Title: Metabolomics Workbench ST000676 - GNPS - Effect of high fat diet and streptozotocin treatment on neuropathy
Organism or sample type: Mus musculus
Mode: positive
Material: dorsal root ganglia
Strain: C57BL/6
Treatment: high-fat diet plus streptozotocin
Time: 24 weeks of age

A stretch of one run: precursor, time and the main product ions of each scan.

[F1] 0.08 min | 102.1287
58.066 2
60.046 100
60.082 20
61.066 1
74.095 1
84.079 1
102.125 71

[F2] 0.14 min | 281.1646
121.025 4
122.029 3
123.030 3
149.019 58
150.022 82
151.024 100
205.080 4
206.083 8
207.086 21
239.149 1

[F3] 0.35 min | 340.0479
71.039 13
88.065 13
90.062 6
177.044 38
179.040 100
181.037 38
232.044 7
285.046 9
287.047 18
340.050 7

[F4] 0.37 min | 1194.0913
912.232 100
926.206 43
928.186 51
928.228 64
930.193 74
940.171 42
1096.476 43
1120.067 56
1120.100 49
1194.089 98

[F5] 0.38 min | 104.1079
56.051 1
58.067 32
59.075 3
59.899 1
60.082 43
86.096 1
104.105 100

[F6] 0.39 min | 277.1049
96.923 1
112.896 63
136.940 4
277.104 100

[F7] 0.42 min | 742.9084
292.873 47
300.947 36
316.920 36
464.788 35
480.920 30
546.789 50
562.763 30
562.929 49
644.760 44
742.910 100

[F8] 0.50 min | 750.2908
364.118 100
425.136 24
750.289 23

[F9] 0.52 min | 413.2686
88.113 32
283.095 2
315.081 5
338.161 3
353.038 2
353.084 2
378.199 3
378.217 2
396.228 16
413.265 100

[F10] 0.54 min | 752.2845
364.120 5
365.119 5
366.115 43
376.259 100
377.262 95
414.212 1
425.133 8
426.138 1
427.134 2
752.286 11

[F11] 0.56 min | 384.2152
59.062 16
88.114 1
288.933 1
301.949 1
302.132 2
349.184 1
367.227 2
367.270 5
367.362 2
384.213 100

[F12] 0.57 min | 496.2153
398.241 13
414.215 100
496.214 11

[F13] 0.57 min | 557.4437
58.067 3
143.116 4
182.165 4
182.190 43
376.258 6
415.209 8
415.223 4
426.154 4
453.180 6
557.440 100

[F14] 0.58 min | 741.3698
366.118 2
414.214 100
415.218 15
416.213 28
425.136 3
426.153 2
427.133 4
442.229 1
443.245 3
453.166 2

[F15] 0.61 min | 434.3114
59.063 16
119.086 4
120.089 3
121.091 1
135.080 2
136.084 1
283.143 1
376.260 3
417.217 16
434.311 100

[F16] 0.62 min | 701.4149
326.164 10
376.260 100
453.168 1
701.417 82

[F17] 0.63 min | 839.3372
425.137 31
453.169 100
463.365 31
464.368 36
839.341 25

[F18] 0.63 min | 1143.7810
376.261 41
393.286 79
751.510 25
768.539 100
1143.786 34

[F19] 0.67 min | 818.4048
119.086 9
267.127 5
281.138 8
387.180 25
404.207 17
414.212 7
415.211 100
432.238 68
633.585 16
818.408 54

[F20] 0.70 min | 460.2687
119.085 30
135.081 9
140.145 4
209.151 3
281.139 5
321.275 5
347.295 3
348.287 17
415.209 58
460.269 100

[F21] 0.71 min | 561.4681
57.074 1
85.103 1
175.119 1
186.220 10
302.191 1
337.104 1
376.258 30
508.384 1
561.472 100

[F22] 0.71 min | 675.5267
140.141 2
300.278 31
376.259 19
460.415 11
486.433 4
487.901 45
599.546 20
600.530 2
658.489 2
675.526 100

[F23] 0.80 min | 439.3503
58.068 3
140.144 9
263.736 6
300.278 100
300.780 2
321.273 4
347.293 3
348.275 3
374.298 3
439.352 14

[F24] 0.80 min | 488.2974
58.069 10
140.145 15
293.184 10
300.277 100
300.781 25
376.258 54
377.264 12
460.413 58
486.425 29
488.300 66

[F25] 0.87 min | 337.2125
59.063 65
215.101 4
216.944 3
277.179 7
279.090 6
301.216 2
319.207 2
319.242 3
320.232 2
337.216 100

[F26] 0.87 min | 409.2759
57.072 2
150.033 2
207.105 2
207.114 3
224.142 3
286.908 1
308.198 32
374.246 19
392.254 100
409.277 20

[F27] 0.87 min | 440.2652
58.068 9
180.980 24
198.989 17
300.278 41
300.778 100
301.281 37
347.305 10
348.283 9
423.239 41
423.324 11

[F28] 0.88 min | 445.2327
59.063 17
102.127 2
202.970 2
220.971 4
301.157 1
333.100 3
387.236 1
410.211 1
428.293 1
445.234 100

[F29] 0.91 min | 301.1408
58.068 10
140.143 8
141.148 3
209.151 3
210.153 2
235.167 4
236.169 2
240.232 5
264.235 2
301.141 100

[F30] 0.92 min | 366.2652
88.076 2
88.113 100
279.092 5
349.270 2
366.263 34
